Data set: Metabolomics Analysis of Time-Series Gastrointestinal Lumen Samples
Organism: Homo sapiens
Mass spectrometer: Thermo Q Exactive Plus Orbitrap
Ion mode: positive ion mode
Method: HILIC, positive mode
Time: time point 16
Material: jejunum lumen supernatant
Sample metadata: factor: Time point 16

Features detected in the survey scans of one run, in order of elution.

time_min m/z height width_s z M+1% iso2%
7.51 282.1206 1.9e6 3 1 12 -
7.52 150.0587 2.0e6 2 1 7 -
7.52 244.1123 7.2e5 3 1 11 -
7.52 88.0759 2.1e6 5 - - -
7.53 295.1661 1.5e6 3 1 15 -
7.53 276.1351 9.7e5 2 1 20 -
7.53 133.0321 5.9e5 3 - - -
7.53 194.0229 2.8e5 3 - - -
7.54 529.2956 5.5e5 3 1 34 -
7.54 160.0374 5.3e5 3 1 8 -
7.54 298.1161 3.6e5 4 - - -
7.54 157.1027 3.2e5 3 - - -
7.55 141.0823 4.1e5 3 - - -
7.55 202.0731 3.3e5 2 - - -
7.55 88.0759 2.1e6 14 - - -
7.55 160.0972 7.1e5 3 1 5 -
7.55 623.3780 6.0e5 3 1 40 -
7.55 645.3602 4.8e5 3 1 28 -
7.56 407.1169 4.4e5 3 1 23 -
7.56 267.1348 3.7e5 3 - - -
7.57 237.1240 1.1e6 2 1 13 -
7.57 446.2620 4.4e5 2 1 17 -
7.59 115.1233 1.6e6 8 - - -
7.59 433.2377 7.4e5 3 1 23 -
7.60 72.0810 8.2e5 4 - - -
7.60 389.2403 3.1e5 3 - - -
7.60 505.2953 3.0e5 2 - - -
7.61 311.1222 7.4e5 3 1 14 -
7.61 88.1123 7.1e5 9 - - -
7.62 236.1499 2.2e6 3 1 11 -
7.62 255.0984 5.0e5 3 1 15 -
7.63 118.0654 1.6e6 5 - - -
7.63 187.1082 1.2e6 3 1 10 -
7.64 394.9965 3.3e5 2 - - -
7.64 281.1504 3.0e5 3 1 9 -
7.64 194.1181 2.0e6 17 - - -
7.64 351.0324 1.0e6 2 1 11 9
7.64 72.0810 8.5e5 4 - - -
7.64 214.1448 3.6e5 5 - - -
7.65 134.1179 4.4e5 44 - - -
7.65 288.1926 2.7e5 3 - - -
7.67 118.0653 1.4e6 1 - - -
7.67 226.9519 2.6e5 8 - - -
7.69 141.0007 1.9e6 7 - - -
7.69 70.0653 1.8e6 2 - - -
7.69 309.0313 1.6e6 2 1 11 7
7.69 315.0394 1.3e6 4 1 11 -
7.69 140.0167 7.2e5 2 - - -
7.69 381.2118 3.8e5 2 - - -
7.69 267.1349 3.2e5 3 1 22 -
7.69 73.2626 3.1e5 2 - - -
7.69 359.2297 3.0e5 3 - - -
7.69 67.7673 3.0e5 3 - - -
7.69 337.0214 2.8e5 5 - - -
7.70 115.1233 1.8e6 7 - - -
7.70 207.0593 1.3e6 3 1 10 -
7.70 563.1255 6.7e5 2 - - -
7.70 585.1073 3.7e5 2 - - -
7.70 541.1436 3.2e5 2 - - -
7.70 316.1335 2.9e5 3 - - -
7.71 102.1280 1.6e6 3 - - -
7.71 246.0955 1.2e6 3 1 10 -
7.71 224.1135 2.9e5 3 - - -
7.72 118.0654 1.5e6 7 - - -
7.72 296.1589 4.3e5 3 - - -
7.73 274.1770 5.7e5 3 1 13 -
7.74 90.9769 3.8e5 4 - - -
7.74 141.0007 1.7e6 8 - - -
7.74 100.1123 5.7e5 9 - - -
7.75 158.0677 8.9e5 9 - - -
7.75 135.1019 5.7e5 113 - - -
7.76 180.0497 2.4e6 11 1 4 -
7.76 203.1396 1.0e6 11 - - -
7.76 233.1503 6.5e5 11 - - -
7.76 190.0979 4.0e5 3 - - -
7.76 160.0972 3.1e5 3 - - -
7.76 202.1079 3.1e5 2 - - -
7.77 70.0653 2.3e6 3 - - -
7.77 88.1123 7.2e5 24 - - -
7.77 226.0457 5.0e5 10 - - -
7.77 116.0707 2.7e5 2 - - -
7.78 88.0761 1.6e6 3 - - -
7.78 80.1311 7.4e5 2 - - -
7.79 116.1073 1.5e6 20 - - -
7.79 215.1396 5.1e5 11 - - -
7.79 74.0946 3.5e5 7 - - -
7.79 146.0928 2.8e5 3 - - -
7.81 64.0161 1.7e6 2 1 5 -
7.81 116.0709 1.5e6 10 - - -
7.82 182.0817 1.5e6 12 - - -
7.83 189.1239 9.5e5 10 - - -
7.83 77.1092 5.9e5 10 - - -
7.83 140.0686 5.3e5 12 - - -
7.83 230.1585 3.7e5 8 - - -
7.83 122.1086 8.8e5 10 - - -
7.83 222.1132 3.7e5 9 1 13 -
7.83 146.1180 2.7e5 6 - - -
7.84 162.1129 1.6e6 8 1 8 -
7.84 266.1607 3.1e5 8 - - -
7.85 241.1553 9.9e5 17 1 16 -
